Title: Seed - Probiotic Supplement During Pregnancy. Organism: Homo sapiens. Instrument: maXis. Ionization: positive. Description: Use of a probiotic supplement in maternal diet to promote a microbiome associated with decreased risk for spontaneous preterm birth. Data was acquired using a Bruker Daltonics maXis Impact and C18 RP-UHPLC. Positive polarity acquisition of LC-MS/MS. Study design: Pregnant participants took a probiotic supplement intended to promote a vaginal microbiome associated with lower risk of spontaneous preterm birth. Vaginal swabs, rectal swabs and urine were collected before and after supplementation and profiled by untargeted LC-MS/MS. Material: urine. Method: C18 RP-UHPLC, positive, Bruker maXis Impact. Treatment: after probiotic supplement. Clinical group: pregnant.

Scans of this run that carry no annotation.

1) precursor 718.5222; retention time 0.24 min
m/z (Th)	norm. int.
112.896	9999
114.892	4123
152.021	2025
216.013	1747
288.766	1495
320.714	1383
306.740	1330
244.785	1152
304.740	1019
290.765	900
322.708	887
302.745	867
196.878	768
222.992	768
200.040	748
356.771	682
191.040	655
254.822	649
98.918	629
527.135	622
298.030	615
237.036	602
330.758	602
165.989	569
212.845	562
336.062	549
207.016	543
246.783	516

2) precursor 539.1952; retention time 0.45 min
m/z (Th)	norm. int.
393.138	9999
539.194	9145
394.139	1734
231.082	1271
377.144	1014

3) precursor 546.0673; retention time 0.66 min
m/z (Th)	norm. int.
207.992	9999
226.003	8593
244.013	8471
377.030	8124
164.001	4724
307.060	4104
395.040	3881
182.012	3449
200.022	3227
289.049	2741
378.030	1349
262.023	1327
214.009	975
396.043	947
218.035	931
245.015	903
333.039	863
208.992	807
227.006	635
201.025	526
376.048	469
170.045	464
320.012	461
325.072	419

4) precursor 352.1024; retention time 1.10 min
m/z (Th)	norm. int.
176.070	9999
108.043	1427
177.073	1277
148.074	939
178.088	544

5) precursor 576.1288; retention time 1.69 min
m/z (Th)	norm. int.
236.023	9999
218.013	9594
397.071	9481
254.034	8944
415.081	8271
192.033	4707
174.023	4511
327.103	4213
210.043	3686
309.091	2106
398.075	2008
345.113	1931
416.086	1919
228.056	1256
272.045	1164
353.082	1160
219.015	1117
371.092	1101
237.025	1081
255.036	945
328.105	929
105.033	850
358.061	771
193.036	683
224.027	668
180.066	592
310.095	527
346.113	454

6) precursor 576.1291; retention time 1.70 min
m/z (Th)	norm. int.
236.023	9999
218.013	9369
254.034	8734
397.069	7885
415.081	7597
192.033	5048
174.023	4665
210.044	2966
327.102	2851
345.112	2430
398.072	2026
309.090	1800
105.033	1471
237.027	1415
272.042	1361
353.082	1348
228.055	1172
219.016	1107
416.084	1026
371.090	959
224.027	809
255.035	760
328.106	674
193.037	650
180.065	512
453.028	498
358.058	412

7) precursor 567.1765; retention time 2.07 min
m/z (Th)	norm. int.
259.076	9999
277.086	7900
344.127	1621
303.067	1522
260.077	1313
479.196	1012
278.088	867
567.174	731
312.070	679
309.084	657
192.032	606
188.039	586

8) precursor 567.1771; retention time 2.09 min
m/z (Th)	norm. int.
259.075	9999
277.087	7821
309.084	2470
391.100	949
260.073	901
287.096	840
523.181	840
344.127	832
321.075	785
124.007	716
303.068	655
278.066	641
345.131	641
278.092	635
265.092	608
479.194	594
206.049	566
449.143	539

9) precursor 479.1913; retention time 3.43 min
m/z (Th)	norm. int.
301.141	9999
107.049	6274
267.137	3310
302.145	2888
133.064	2734
159.079	1763
147.079	1638
161.097	1327
307.118	613
303.132	541
268.139	536
302.104	522
121.064	493
145.064	421
108.051	412
177.090	407

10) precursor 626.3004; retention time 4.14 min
m/z (Th)	norm. int.
623.032	9999
624.035	2922
541.010	1061
622.034	577
528.335	561
542.016	484
477.994	416

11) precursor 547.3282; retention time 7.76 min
m/z (Th)	norm. int.
375.172	9999
431.234	4692
319.110	3755
376.175	2734
432.239	1819
509.278	1638
263.045	1551
487.299	1111
377.182	790
320.112	554
488.290	482
393.183	422

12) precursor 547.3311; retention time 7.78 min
m/z (Th)	norm. int.
375.173	9999
431.235	3432
319.109	2522
376.174	2142
509.279	1523
487.295	1439
432.236	843
263.049	574
320.113	426

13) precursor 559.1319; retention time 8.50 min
m/z (Th)	norm. int.
559.131	9999

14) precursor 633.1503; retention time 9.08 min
m/z (Th)	norm. int.
633.151	9999
357.068	168
356.079	101
266.993	69

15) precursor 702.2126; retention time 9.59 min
m/z (Th)	norm. int.
355.072	9999
644.008	6191
359.031	4455
285.009	3947
223.066	3672
429.088	3327
299.065	3232
356.068	2573
281.055	1981
224.066	1885
297.081	1402
357.074	1306
149.045	1183
446.117	1128

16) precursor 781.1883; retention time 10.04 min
m/z (Th)	norm. int.
781.186	9999
356.074	395
355.070	369
299.064	240
371.103	221
431.091	197
373.104	184
281.051	174
282.052	171
429.082	169
361.020	154
357.078	149
190.901	145
360.030	145
266.996	141
300.070	141
359.030	141
372.103	139
432.089	133
223.065	112

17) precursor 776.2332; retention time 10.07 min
m/z (Th)	norm. int.
355.072	9999
299.061	3784
429.088	3147
371.104	3051
359.031	2915
356.069	2863
223.066	2778
341.017	2527
281.050	2416
300.060	1926
285.011	1771
357.066	1686
297.083	1616
266.999	1548
445.112	1418
225.047	963
361.025	946
360.022	886
373.094	834
287.010	713
362.035	713

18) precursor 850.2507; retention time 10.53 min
m/z (Th)	norm. int.
355.071	9999
371.101	3742
356.071	2983
359.031	2676
357.069	2181
299.064	2175
429.090	2165
223.065	1903
281.051	1487
341.017	1380
372.103	1340
285.012	1178
297.084	904
445.123	865
430.089	779
266.999	732
358.068	622
431.089	614
225.043	595
360.029	586
373.099	543
282.052	498
224.063	486
415.040	471
342.021	467
149.042	404
300.060	404

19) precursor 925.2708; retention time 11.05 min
m/z (Th)	norm. int.
355.071	9999
371.102	4567
356.071	3154
429.091	2629
359.029	2311
299.063	2263
223.065	1914
341.018	1910
357.070	1665
445.121	1495
430.091	1454
372.101	1339
285.013	1297
281.051	1283
373.099	1063
431.085	853
297.082	729
342.023	723
360.030	723
267.000	676
358.073	640
224.066	569
221.085	500
361.025	489
225.044	453
300.066	450
432.086	427

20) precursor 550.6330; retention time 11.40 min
m/z (Th)	norm. int.
550.629	9999
107.965	321

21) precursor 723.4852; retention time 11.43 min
m/z (Th)	norm. int.
685.436	9999
686.440	3296
607.392	1346
663.453	1177
551.329	1142
495.266	1109
608.394	619
687.444	540
552.331	432
496.265	417

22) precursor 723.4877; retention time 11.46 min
m/z (Th)	norm. int.
685.437	9999
686.441	3547
551.331	1611
607.389	1139
495.266	1034
663.450	900
496.268	531
552.330	526
608.397	506

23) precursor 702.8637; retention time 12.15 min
m/z (Th)	norm. int.
226.951	9999
158.964	2219
362.928	1310
430.913	894
294.939	680
90.976	648
